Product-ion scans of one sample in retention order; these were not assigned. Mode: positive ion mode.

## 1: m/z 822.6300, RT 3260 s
184.0178 ... 100, 681.6239 ... 74, 763.6173 ... 36, 779.5825 ... 19, 185.0266 ... 5, 549.4946 ... 5, 551.5924 ... 4, 762.6578 ... 4

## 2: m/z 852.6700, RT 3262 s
183.9976 ... 100, 711.6638 ... 19, 184.9882 ... 17, 835.5919 ... 7, 653.5557 ... 6, 721.6581 ... 5, 792.7119 ... 4, 579.6243 ... 4, 793.5793 ... 4

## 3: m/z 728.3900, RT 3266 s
352.3350 ... 100, 711.4197 ... 94, 390.2825 ... 57, 710.7100 ... 39, 392.2765 ... 36, 351.3288 ... 32, 334.3272 ... 27, 354.3270 ... 24, 353.3473 ... 22, 341.9615 ... 18

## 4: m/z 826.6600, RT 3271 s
184.0506 ... 100, 627.5932 ... 66, 685.6807 ... 56, 184.9722 ... 10, 808.7385 ... 10, 767.6508 ... 5, 641.6337 ... 3

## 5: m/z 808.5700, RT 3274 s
667.6576 ... 100, 628.6567 ... 86, 646.6573 ... 37, 184.0195 ... 21, 749.5762 ... 20, 446.3632 ... 15, 630.6807 ... 10, 421.3302 ... 6, 790.6602 ... 6, 616.6594 ... 5

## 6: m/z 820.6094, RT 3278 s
184.0216 ... 100, 679.5851 ... 20, 761.5977 ... 17, 460.3807 ... 14, 820.6207 ... 11, 635.6287 ... 6, 185.0494 ... 6, 802.7430 ... 5, 549.4691 ... 5, 552.3102 ... 5

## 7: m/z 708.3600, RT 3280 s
184.0719 ... 100, 185.0756 ... 25, 186.0763 ... 12

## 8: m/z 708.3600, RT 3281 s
184.0071 ... 100, 567.5753 ... 43, 184.9831 ... 34, 186.0063 ... 15, 690.7690 ... 12, 397.4492 ... 11, 566.5995 ... 7, 689.9647 ... 5, 565.6043 ... 5, 398.4644 ... 4

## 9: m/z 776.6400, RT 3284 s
184.0056 ... 100, 184.9987 ... 25, 392.2777 ... 14, 652.6342 ... 8, 185.9918 ... 7, 635.5891 ... 5, 385.2516 ... 4, 733.5650 ... 4, 758.5330 ... 4

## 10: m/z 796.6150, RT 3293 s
737.6084 ... 100, 184.0262 ... 87, 655.6503 ... 75, 753.5944 ... 18, 736.7530 ... 9, 184.9323 ... 5, 738.5884 ... 5, 779.5304 ... 4, 613.6110 ... 4, 616.6801 ... 4

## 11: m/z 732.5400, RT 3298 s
184.0200 ... 100, 591.5771 ... 36, 393.2814 ... 11, 392.2808 ... 7, 394.2811 ... 6, 714.5405 ... 5

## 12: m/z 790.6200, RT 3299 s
184.0376 ... 100, 605.5928 ... 39, 185.0388 ... 17, 649.5831 ... 9, 186.0274 ... 5

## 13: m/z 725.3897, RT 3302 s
351.3264 ... 100, 708.3176 ... 64, 333.3461 ... 26, 339.9821 ... 19

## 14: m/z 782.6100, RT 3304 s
184.0720 ... 100, 391.3176 ... 19, 363.2864 ... 15, 146.9806 ... 10, 599.4965 ... 7, 392.2892 ... 4, 577.5145 ... 4, 264.2667 ... 4, 420.3203 ... 3

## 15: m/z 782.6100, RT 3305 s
392.2893 ... 100, 420.3281 ... 79, 723.5186 ... 74, 641.6014 ... 45, 391.3380 ... 36, 184.0126 ... 35, 764.6403 ... 26, 363.2740 ... 19, 599.5419 ... 13, 602.6125 ... 11

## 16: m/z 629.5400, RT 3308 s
341.2889 ... 100, 611.6309 ... 93, 342.2761 ... 46, 345.2560 ... 30, 343.2830 ... 27, 610.6495 ... 26, 264.2282 ... 22, 313.2375 ... 19, 262.2235 ... 17, 612.6136 ... 12

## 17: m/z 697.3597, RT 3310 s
323.2870 ... 100, 680.2375 ... 99, 340.0035 ... 25, 305.2823 ... 19, 641.5783 ... 10, 678.9116 ... 4

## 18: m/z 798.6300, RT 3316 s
183.9950 ... 100, 739.5904 ... 76, 738.6122 ... 43, 657.6002 ... 36, 755.5855 ... 9, 613.5588 ... 7, 798.6200 ... 6, 459.2322 ... 6, 740.5248 ... 6, 618.7039 ... 6

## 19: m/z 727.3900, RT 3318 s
710.4070 ... 100, 351.3224 ... 78, 353.3497 ... 44, 352.3490 ... 44, 709.7060 ... 24, 364.3231 ... 19, 333.3553 ... 19, 668.5138 ... 18, 342.0601 ... 18, 334.3381 ... 12

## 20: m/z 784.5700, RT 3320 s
184.0392 ... 100, 643.6347 ... 41, 725.5551 ... 39, 766.6531 ... 33, 393.2811 ... 30, 392.2968 ... 26, 421.3444 ... 24, 622.6630 ... 19, 724.5943 ... 16, 420.3376 ... 14

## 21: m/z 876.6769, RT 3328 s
184.0000 ... 100, 735.6602 ... 75, 577.5361 ... 50, 603.5476 ... 23, 691.7630 ... 11, 859.7587 ... 10, 817.7726 ... 6, 745.7166 ... 5

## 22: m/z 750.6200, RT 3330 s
184.0056 ... 100, 364.2462 ... 84, 390.2316 ... 52, 387.2607 ... 39, 732.5612 ... 29, 184.9940 ... 29, 392.2717 ... 22, 609.5502 ... 16, 361.2434 ... 13, 185.9972 ... 11

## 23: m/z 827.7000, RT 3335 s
184.0197 ... 100, 686.6464 ... 26, 809.7257 ... 18, 628.5904 ... 10, 184.9546 ... 5, 685.6584 ... 4

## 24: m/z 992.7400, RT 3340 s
975.7924 ... 100, 974.8795 ... 29, 856.6900 ... 26, 748.2986 ... 12, 961.6882 ... 11, 931.8928 ... 11, 792.2764 ... 10, 790.5490 ... 8, 591.9352 ... 8, 765.2227 ... 8

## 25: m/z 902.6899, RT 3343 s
184.0126 ... 100, 603.5923 ... 17, 592.4802 ... 6, 719.6437 ... 4, 843.7690 ... 4, 184.8458 ... 3, 885.8382 ... 3

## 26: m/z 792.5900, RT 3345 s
183.9816 ... 100, 651.5448 ... 85, 607.5519 ... 42, 612.6124 ... 25, 184.9663 ... 12, 630.6373 ... 11, 606.5810 ... 8, 733.5428 ... 7, 264.2261 ... 7, 605.5451 ... 5

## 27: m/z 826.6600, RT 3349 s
184.0020 ... 100, 685.6489 ... 87, 627.5826 ... 45, 684.6526 ... 10, 184.9151 ... 5, 683.6956 ... 4, 826.6598 ... 3, 686.3161 ... 3

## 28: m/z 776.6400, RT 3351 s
184.0142 ... 100, 392.3047 ... 93, 635.6239 ... 33, 385.2881 ... 31, 591.5992 ... 29, 185.0064 ... 27, 758.6229 ... 18, 390.2788 ... 17, 186.0126 ... 10, 652.6425 ... 8

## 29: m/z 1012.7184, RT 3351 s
1012.7177 ... 100, 850.6674 ... 23, 851.6703 ... 2

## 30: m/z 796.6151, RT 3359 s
616.6061 ... 100, 183.9886 ... 50, 634.6144 ... 44, 737.5530 ... 32, 655.5860 ... 30, 618.6240 ... 10, 604.6191 ... 6, 736.6168 ... 4, 617.2740 ... 4, 264.2202 ... 3

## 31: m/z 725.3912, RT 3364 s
351.3290 ... 100, 708.4227 ... 52, 364.2582 ... 30, 333.3224 ... 23, 365.2527 ... 22, 339.9988 ... 20, 707.7574 ... 20, 666.5175 ... 14, 362.2919 ... 8, 361.2708 ... 6

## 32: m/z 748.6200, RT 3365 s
184.0177 ... 100, 607.5888 ... 15, 364.2459 ... 14, 385.2470 ... 5, 184.9903 ... 4

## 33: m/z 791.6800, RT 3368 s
184.0328 ... 100, 185.0171 ... 23, 606.6069 ... 18, 186.0194 ... 8, 650.5649 ... 7, 773.7280 ... 7

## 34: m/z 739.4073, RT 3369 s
365.3566 ... 100, 722.3199 ... 49, 347.3505 ... 26, 339.9781 ... 19, 603.5746 ... 8, 378.2649 ... 7, 265.1639 ... 6, 598.5315 ... 5, 379.3409 ... 5, 614.6357 ... 4

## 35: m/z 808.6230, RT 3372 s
184.0719 ... 100, 389.3019 ... 42, 420.3202 ... 11, 322.3444 ... 6, 417.3326 ... 4, 264.2666 ... 4, 146.9806 ... 4, 625.5114 ... 3, 95.0849 ... 3, 121.1002 ... 3

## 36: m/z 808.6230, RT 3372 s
420.3091 ... 100, 389.2904 ... 32, 790.6404 ... 15, 749.5164 ... 14, 183.9917 ... 11, 667.6278 ... 10, 392.2831 ... 9, 628.6351 ... 7, 417.3203 ... 4

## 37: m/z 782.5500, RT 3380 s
723.5272 ... 100, 420.3263 ... 49, 184.0186 ... 47, 641.6105 ... 26, 392.2840 ... 23, 599.5355 ... 18, 602.6448 ... 13, 764.5862 ... 12, 363.2741 ... 11, 391.3091 ... 9

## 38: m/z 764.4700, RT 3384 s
408.4140 ... 100, 184.0187 ... 80, 747.4622 ... 43, 390.3953 ... 42, 407.4110 ... 35, 623.5378 ... 25, 321.9867 ... 22, 185.0167 ... 20, 389.3870 ... 15, 640.6250 ... 13

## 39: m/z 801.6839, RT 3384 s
184.0085 ... 100, 784.7357 ... 16, 185.0092 ... 12, 661.6624 ... 7, 640.6350 ... 4

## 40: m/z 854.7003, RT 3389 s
184.0718 ... 100, 185.0756 ... 14, 186.0762 ... 5

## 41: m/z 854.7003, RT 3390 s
836.7593 ... 100, 184.0204 ... 65, 795.6274 ... 38, 794.6285 ... 25, 811.6852 ... 25, 674.6592 ... 18, 713.6617 ... 17, 655.6794 ... 15, 796.6285 ... 13, 837.6344 ... 13

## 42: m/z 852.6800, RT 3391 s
184.0084 ... 100, 711.6695 ... 53, 793.6404 ... 9, 792.6616 ... 8, 579.5466 ... 7, 653.6165 ... 6, 835.5593 ... 6, 184.9047 ... 6, 551.5587 ... 5, 794.6282 ... 5

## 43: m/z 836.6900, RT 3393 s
292.2979 ... 100, 184.0721 ... 56, 280.2979 ... 18, 264.2668 ... 17, 310.3084 ... 10, 656.6298 ... 9, 658.6459 ... 6

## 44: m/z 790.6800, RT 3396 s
184.0361 ... 100, 605.6219 ... 45, 184.9944 ... 17, 649.5864 ... 7, 772.7438 ... 7

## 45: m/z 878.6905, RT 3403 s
183.9941 ... 100, 737.6782 ... 8, 579.6193 ... 5, 605.6406 ... 5, 577.5580 ... 5, 592.5221 ... 4, 184.9383 ... 3, 761.6799 ... 3

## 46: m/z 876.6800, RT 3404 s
184.0228 ... 100, 577.5776 ... 29, 603.5731 ... 13, 735.7814 ... 7, 859.8801 ... 6, 691.7674 ... 4, 817.6678 ... 4, 184.7891 ... 3

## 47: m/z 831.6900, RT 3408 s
183.9928 ... 100, 813.7289 ... 25, 669.6807 ... 19, 184.9844 ... 9, 705.5307 ... 4, 668.7020 ... 3, 186.0134 ... 3

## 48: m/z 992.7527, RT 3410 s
668.7100 ... 100, 830.7653 ... 41, 974.8934 ... 14, 975.8369 ... 11, 856.5898 ... 7, 650.7242 ... 4, 792.1555 ... 3

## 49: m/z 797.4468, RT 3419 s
780.4465 ... 100, 423.4388 ... 69, 184.0201 ... 28, 737.5960 ... 12, 738.5905 ... 8, 779.6089 ... 7, 459.2516 ... 6, 656.6298 ... 6, 781.1869 ... 3, 616.6362 ... 3

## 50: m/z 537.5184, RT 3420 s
281.1852 ... 100, 519.9871 ... 51, 537.5245 ... 37, 225.1526 ... 34, 297.2152 ... 29, 155.0627 ... 23, 263.2055 ... 21, 141.0426 ... 18, 169.0935 ... 16, 504.0664 ... 15

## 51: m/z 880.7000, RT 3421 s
184.0101 ... 100, 184.9906 ... 24, 863.5499 ... 14, 186.0542 ... 7, 739.6854 ... 7, 579.6652 ... 3

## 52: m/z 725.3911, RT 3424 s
351.3278 ... 100, 708.3870 ... 54, 333.3061 ... 21, 364.2480 ... 20, 339.9800 ... 19, 365.2502 ... 16, 707.6873 ... 16, 666.5209 ... 8, 362.2494 ... 6, 361.2458 ... 6

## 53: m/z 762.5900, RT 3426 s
184.0187 ... 100, 185.0041 ... 20, 577.5690 ... 10, 621.6342 ... 7, 186.0226 ... 7

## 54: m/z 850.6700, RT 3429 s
850.6686 ... 100, 184.0720 ... 34, 484.3209 ... 4, 688.6160 ... 2, 124.9990 ... 1

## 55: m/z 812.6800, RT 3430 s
264.2668 ... 100, 265.2701 ... 96, 184.0720 ... 64, 266.2730 ... 24, 252.2669 ... 19, 253.2701 ... 19, 632.6213 ... 17, 634.6357 ... 7, 283.2812 ... 6, 282.2779 ... 6

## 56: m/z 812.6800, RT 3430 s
632.6633 ... 100, 631.6683 ... 48, 650.6628 ... 42, 649.6673 ... 22, 630.7054 ... 16, 627.5858 ... 13, 634.6762 ... 10, 633.6634 ... 7, 648.6678 ... 6, 620.6654 ... 4

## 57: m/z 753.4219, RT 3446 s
379.3698 ... 100, 361.3444 ... 39, 736.4292 ... 35, 392.2844 ... 24, 393.2811 ... 18, 339.9915 ... 18, 735.7802 ... 14, 362.2740 ... 6, 612.5606 ... 4, 364.2512 ... 4

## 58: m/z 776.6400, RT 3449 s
184.0206 ... 100, 392.3046 ... 48, 184.9900 ... 17, 591.5961 ... 16, 385.2813 ... 15, 390.2743 ... 12, 758.6054 ... 9, 635.6094 ... 8, 387.3007 ... 5, 186.0290 ... 4

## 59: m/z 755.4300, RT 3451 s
379.3791 ... 100, 738.4139 ... 89, 381.3782 ... 79, 380.3708 ... 54, 361.3649 ... 31, 363.4100 ... 25, 737.6840 ... 24, 342.0559 ... 17, 362.3624 ... 17, 340.0532 ... 17

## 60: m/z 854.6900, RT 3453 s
184.0129 ... 100, 713.7012 ... 23, 794.6446 ... 7, 854.6907 ... 7, 185.0150 ... 6, 795.6260 ... 5, 655.6360 ... 3

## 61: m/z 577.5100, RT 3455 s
265.2167 ... 100, 239.1950 ... 54, 321.2700 ... 28, 247.2188 ... 20, 503.5099 ... 20, 559.5372 ... 13, 237.2362 ... 11, 135.0390 ... 8, 313.2127 ... 7, 149.0406 ... 6

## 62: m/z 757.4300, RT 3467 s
184.0718 ... 100, 146.9803 ... 23, 185.0753 ... 10, 552.5034 ... 7, 574.4797 ... 7, 109.1009 ... 4, 95.0844 ... 4, 573.4775 ... 3, 255.1296 ... 3

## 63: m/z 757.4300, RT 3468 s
381.3764 ... 100, 740.4352 ... 69, 380.3457 ... 59, 697.5103 ... 41, 739.7955 ... 27, 363.3735 ... 25, 379.3560 ... 25, 184.0284 ... 22, 698.5249 ... 21, 362.3851 ... 18

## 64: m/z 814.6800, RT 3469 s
183.9899 ... 100, 629.5798 ... 49, 796.7101 ... 26, 673.6178 ... 11, 184.9984 ... 8, 755.5563 ... 5, 795.7842 ... 4, 652.7110 ... 4

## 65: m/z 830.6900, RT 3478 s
668.6832 ... 100, 183.9986 ... 84, 689.6617 ... 82, 184.9994 ... 13, 688.7031 ... 9, 771.5289 ... 7, 687.6629 ... 5, 812.7550 ... 5, 787.6710 ... 4, 186.0120 ... 4

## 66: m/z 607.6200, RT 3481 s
589.6449 ... 100, 266.2398 ... 20, 551.3322 ... 17, 267.2468 ... 15, 607.6221 ... 6, 588.7495 ... 5, 284.2645 ... 5, 285.2657 ... 4, 341.3438 ... 3

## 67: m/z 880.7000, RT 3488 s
184.0398 ... 100, 739.6978 ... 26, 185.0222 ... 19, 863.5540 ... 8, 579.5901 ... 7, 821.7244 ... 7, 621.5164 ... 6, 749.7491 ... 5, 186.0332 ... 5, 607.6422 ... 4

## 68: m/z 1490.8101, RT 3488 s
744.7375 ... 100, 733.6572 ... 36, 759.6069 ... 36, 745.6404 ... 30, 732.0138 ... 29, 773.6168 ... 29, 746.6544 ... 28, 732.7802 ... 27, 775.5005 ... 23, 943.7537 ... 19

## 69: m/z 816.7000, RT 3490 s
184.0298 ... 100, 798.7186 ... 21, 185.0023 ... 12, 797.7521 ... 8

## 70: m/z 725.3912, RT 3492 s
351.3190 ... 100, 708.3852 ... 47, 364.2353 ... 35, 707.7745 ... 26, 365.2309 ... 26, 333.2943 ... 24, 666.5093 ... 19, 339.9449 ... 19, 362.2531 ... 10, 361.2312 ... 7

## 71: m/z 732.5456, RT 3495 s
184.0400 ... 100, 392.2914 ... 19, 591.6093 ... 10, 714.5790 ... 5, 420.3441 ... 4, 364.2621 ... 4, 393.3090 ... 4, 341.3144 ... 4

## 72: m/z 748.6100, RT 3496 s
184.0143 ... 100, 364.2433 ... 33, 385.2396 ... 13, 607.5822 ... 12, 730.5344 ... 6, 184.9842 ... 5

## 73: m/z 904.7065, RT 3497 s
184.0955 ... 100, 763.7441 ... 12, 605.5541 ... 7, 768.6710 ... 6, 721.7100 ... 6, 886.7182 ... 5, 603.6682 ... 5, 845.6646 ... 5, 888.0757 ... 5, 184.9456 ... 4

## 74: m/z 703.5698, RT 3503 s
184.0354 ... 100, 685.5821 ... 17, 364.2587 ... 13, 365.2480 ... 12, 339.2507 ... 3

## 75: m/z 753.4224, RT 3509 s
379.3575 ... 100, 736.2942 ... 48, 361.3491 ... 34, 339.9674 ... 17, 392.2767 ... 5, 393.3024 ... 5

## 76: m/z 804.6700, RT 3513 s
184.0338 ... 100, 663.6686 ... 37, 185.0354 ... 19, 605.5936 ... 7, 186.0378 ... 5, 662.6769 ... 4, 786.7409 ... 4, 745.5573 ... 3, 420.3266 ... 3

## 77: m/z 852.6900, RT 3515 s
184.0720 ... 100, 852.6827 ... 36, 425.3954 ... 16, 711.6227 ... 9

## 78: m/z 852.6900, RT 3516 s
711.6605 ... 100, 184.0104 ... 6, 712.4451 ... 4

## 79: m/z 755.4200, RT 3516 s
738.3549 ... 100, 379.3556 ... 89, 381.3689 ... 59, 380.3617 ... 38, 614.6356 ... 32, 696.5217 ... 30, 361.4225 ... 21, 363.3466 ... 21, 393.3203 ... 21, 392.3323 ... 18

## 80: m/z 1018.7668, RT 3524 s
933.8799 ... 100, 882.5742 ... 87, 676.8806 ... 64, 838.7929 ... 45, 1000.6025 ... 38, 1001.8025 ... 34, 310.3581 ... 24, 976.6393 ... 24, 695.2648 ... 23, 895.7174 ... 21

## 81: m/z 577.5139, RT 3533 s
577.5214 ... 100, 265.2030 ... 31, 239.1759 ... 16, 321.2532 ... 8, 247.2024 ... 5, 503.4749 ... 5, 569.1193 ... 3, 559.5061 ... 3, 135.0906 ... 3, 237.1995 ... 3

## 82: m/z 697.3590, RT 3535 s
680.1719 ... 100, 323.2917 ... 89, 339.9831 ... 22, 678.7469 ... 19, 305.2627 ... 13, 641.5883 ... 11, 311.3497 ... 9, 599.5581 ... 8, 573.5491 ... 6, 680.8680 ... 4

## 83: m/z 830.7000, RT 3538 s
668.7011 ... 100, 184.0190 ... 15, 689.6933 ... 12, 669.3464 ... 4

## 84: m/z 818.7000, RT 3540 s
183.9945 ... 100, 184.9743 ... 20, 633.6116 ... 15, 800.7316 ... 15, 186.0085 ... 7, 799.7341 ... 6, 759.5640 ... 5

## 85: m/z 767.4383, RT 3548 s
393.3801 ... 100, 626.5415 ... 46, 184.0043 ... 33, 750.4546 ... 30, 375.3706 ... 30, 339.9934 ... 14, 707.5175 ... 11, 749.8336 ... 9, 625.5580 ... 8, 708.5507 ... 7

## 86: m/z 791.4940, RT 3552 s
435.4302 ... 100, 606.6004 ... 69, 417.4376 ... 49, 184.0367 ... 33, 774.3438 ... 26, 321.9403 ... 19, 605.6205 ... 10, 650.5745 ... 8, 184.9993 ... 6, 649.5804 ... 4

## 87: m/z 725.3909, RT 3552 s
351.3401 ... 100, 364.2643 ... 53, 708.4130 ... 47, 365.2645 ... 42, 666.5294 ... 38, 707.7349 ... 27, 333.3416 ... 22, 339.9995 ... 21, 362.2673 ... 18, 361.2672 ... 14

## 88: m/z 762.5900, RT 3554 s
184.0025 ... 100, 184.9978 ... 23, 577.5447 ... 20, 186.0037 ... 9

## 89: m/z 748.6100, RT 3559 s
184.0156 ... 100, 364.2437 ... 40, 385.2519 ... 17, 607.5988 ... 12, 730.5349 ... 7, 184.9966 ... 7

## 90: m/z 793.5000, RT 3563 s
184.0086 ... 100, 652.5860 ... 73, 437.4664 ... 50, 435.4460 ... 48, 776.4955 ... 29, 436.4794 ... 24, 417.4805 ... 24, 419.4584 ... 22, 418.4673 ... 13, 608.6083 ... 13

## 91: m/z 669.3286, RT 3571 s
650.6650 ... 100, 651.6528 ... 70, 652.3411 ... 14, 295.2242 ... 10, 632.6667 ... 5, 633.6482 ... 4

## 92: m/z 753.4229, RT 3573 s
379.3880 ... 100, 736.4427 ... 39, 361.3571 ... 37, 392.2996 ... 29, 393.2857 ... 23, 735.5847 ... 20, 339.9885 ... 17, 362.2894 ... 7, 612.6172 ... 6, 364.2944 ... 5

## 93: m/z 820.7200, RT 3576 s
184.0054 ... 100, 185.0003 ... 28, 186.0029 ... 16, 802.7302 ... 12, 549.4918 ... 6, 801.8151 ... 4, 761.6243 ... 4, 640.6827 ... 4, 679.7452 ... 4, 635.7628 ... 3

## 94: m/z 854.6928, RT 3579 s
713.7022 ... 100, 184.0216 ... 95, 796.6539 ... 12, 795.6156 ... 7, 794.6629 ... 6, 184.8789 ... 5, 655.6685 ... 4, 712.9800 ... 4, 692.7589 ... 3

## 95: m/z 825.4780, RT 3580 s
808.4343 ... 100, 451.4737 ... 85, 765.6234 ... 12, 766.6286 ... 9, 184.0270 ... 6, 644.6673 ... 4, 809.1754 ... 4, 684.7439 ... 3

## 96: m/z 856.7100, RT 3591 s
838.7703 ... 100, 184.0240 ... 71, 797.6587 ... 45, 715.6838 ... 44, 796.6349 ... 22, 676.7534 ... 15, 798.6953 ... 9, 184.9871 ... 8, 694.7719 ... 8, 769.5244 ... 8

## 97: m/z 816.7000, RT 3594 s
184.0202 ... 100, 675.6663 ... 31, 798.7368 ... 16, 184.9984 ... 9, 797.7606 ... 7, 631.5854 ... 6, 757.5566 ... 3

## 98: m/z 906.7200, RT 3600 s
183.9724 ... 100, 429.0510 ... 59, 355.0291 ... 30, 341.0226 ... 17, 592.5550 ... 11, 888.9123 ... 9, 605.7101 ... 7, 430.0458 ... 7, 847.7399 ... 7, 765.7621 ... 6

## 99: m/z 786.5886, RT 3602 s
184.0400 ... 100, 392.2830 ... 99, 448.3834 ... 50, 395.3536 ... 32, 768.6808 ... 22, 420.3170 ... 14, 339.2951 ... 8, 474.4092 ... 7, 364.2543 ... 5, 645.6702 ... 4

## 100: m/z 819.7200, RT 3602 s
184.0101 ... 100, 185.0075 ... 23, 801.7390 ... 11, 186.0106 ... 8, 800.7515 ... 7

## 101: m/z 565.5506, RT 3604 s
309.2476 ... 100, 253.2158 ... 49, 291.2981 ... 37, 297.2441 ... 35, 169.1199 ... 29, 183.1323 ... 25, 197.1454 ... 21, 239.1652 ... 19, 155.1104 ... 19, 141.0571 ... 17

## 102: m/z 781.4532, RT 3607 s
407.4111 ... 100, 389.4105 ... 45, 764.4512 ... 27, 340.0007 ... 15, 656.6725 ... 12, 657.7425 ... 8, 763.7682 ... 5, 408.0269 ... 5, 721.5352 ... 3, 184.0636 ... 3

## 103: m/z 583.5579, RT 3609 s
298.3082 ... 100, 311.2923 ... 76, 299.3115 ... 73, 312.2954 ... 62, 316.3183 ... 4

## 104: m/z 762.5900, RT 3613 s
184.0273 ... 100, 185.0173 ... 24, 577.5305 ... 20, 186.0031 ... 10, 762.5959 ... 3

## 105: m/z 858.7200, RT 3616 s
184.0136 ... 100, 717.7258 ... 41, 184.9837 ... 20, 282.9784 ... 14, 815.6341 ... 12, 840.7820 ... 12, 474.4297 ... 9, 673.6448 ... 8, 599.6307 ... 6, 186.0285 ... 5

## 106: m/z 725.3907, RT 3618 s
364.2421 ... 100, 365.2339 ... 80, 666.5132 ... 65, 351.3135 ... 44, 707.6375 ... 35, 362.2416 ... 29, 361.2571 ... 24, 708.4292 ... 23, 333.2889 ... 11, 340.0313 ... 10

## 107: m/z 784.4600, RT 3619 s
408.4135 ... 100, 183.9878 ... 46, 767.5256 ... 46, 390.3906 ... 39, 407.3755 ... 29, 409.3892 ... 27, 410.4196 ... 24, 724.5679 ... 22, 725.6156 ... 19, 766.7958 ... 16

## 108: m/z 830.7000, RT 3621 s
184.0126 ... 100, 668.6659 ... 30, 689.6866 ... 27, 812.7372 ... 12, 184.9798 ... 9, 771.5510 ... 5

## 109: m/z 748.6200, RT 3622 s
184.0113 ... 100, 364.2369 ... 58, 385.2376 ... 20, 607.5632 ... 15, 730.5397 ... 11, 184.9833 ... 8, 390.2700 ... 4, 563.5892 ... 3

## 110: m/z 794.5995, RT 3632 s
184.0163 ... 100, 653.6107 ... 74, 614.6782 ... 25, 735.5906 ... 23, 264.2397 ... 10, 632.7444 ... 8, 523.5146 ... 5, 184.9113 ... 4, 616.7449 ... 4, 776.7603 ... 4

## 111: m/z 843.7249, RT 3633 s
184.0278 ... 100, 825.7292 ... 22, 505.2393 ... 15, 702.6536 ... 7, 459.2424 ... 7, 185.0344 ... 7, 783.7261 ... 6, 658.7179 ... 5, 784.6292 ... 5, 785.6484 ... 3

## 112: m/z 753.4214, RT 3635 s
379.3578 ... 100, 361.3155 ... 42, 392.2675 ... 39, 736.4155 ... 35, 393.2877 ... 34, 735.7267 ... 22, 340.0370 ... 16, 362.2703 ... 9, 612.5792 ... 8, 364.3452 ... 7

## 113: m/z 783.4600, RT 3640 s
407.3979 ... 100, 409.4125 ... 84, 766.3338 ... 64, 408.4229 ... 57, 723.5768 ... 52, 389.3978 ... 40, 391.4229 ... 37, 724.5378 ... 35, 390.3946 ... 20, 184.0740 ... 17

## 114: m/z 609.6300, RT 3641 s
268.2981 ... 100, 269.3012 ... 66, 340.3548 ... 30, 341.3581 ... 29, 591.6223 ... 18, 97.1005 ... 5, 286.3081 ... 5, 287.3118 ... 3, 111.1160 ... 3

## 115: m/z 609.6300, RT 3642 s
591.6533 ... 100, 268.2697 ... 21, 269.2718 ... 17, 590.7441 ... 7, 286.2818 ... 5, 592.3810 ... 4, 287.2883 ... 4, 341.3530 ... 3

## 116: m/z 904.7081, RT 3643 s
183.9861 ... 100, 763.7488 ... 17, 605.6857 ... 15, 845.7289 ... 11, 887.7417 ... 10, 904.7155 ... 9, 768.7036 ... 7, 358.3425 ... 6, 594.4941 ... 6, 721.7775 ... 5

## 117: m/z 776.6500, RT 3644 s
184.0031 ... 100, 392.2688 ... 42, 591.5535 ... 21, 385.2587 ... 14, 390.2491 ... 11, 758.5634 ... 8, 635.6001 ... 7, 577.4999 ... 5, 184.9689 ... 5, 387.2603 ... 4

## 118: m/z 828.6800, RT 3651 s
183.9981 ... 100, 687.6505 ... 43, 666.6961 ... 41, 629.5822 ... 14, 810.7315 ... 7, 769.5543 ... 5

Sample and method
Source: Homo sapiens
Mass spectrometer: LTQ Orbitrap Velos
Preparation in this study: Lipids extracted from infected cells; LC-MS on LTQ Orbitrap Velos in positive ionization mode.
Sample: strain: 2B4; dose: MOI 5; material: cells; method: lipidomics, positive ionization, LTQ Orbitrap Velos; treatment: icSARS-CoV delta ORF6 mutant infection; time: 60 h post-infection
Project: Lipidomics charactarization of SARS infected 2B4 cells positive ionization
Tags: proteomics
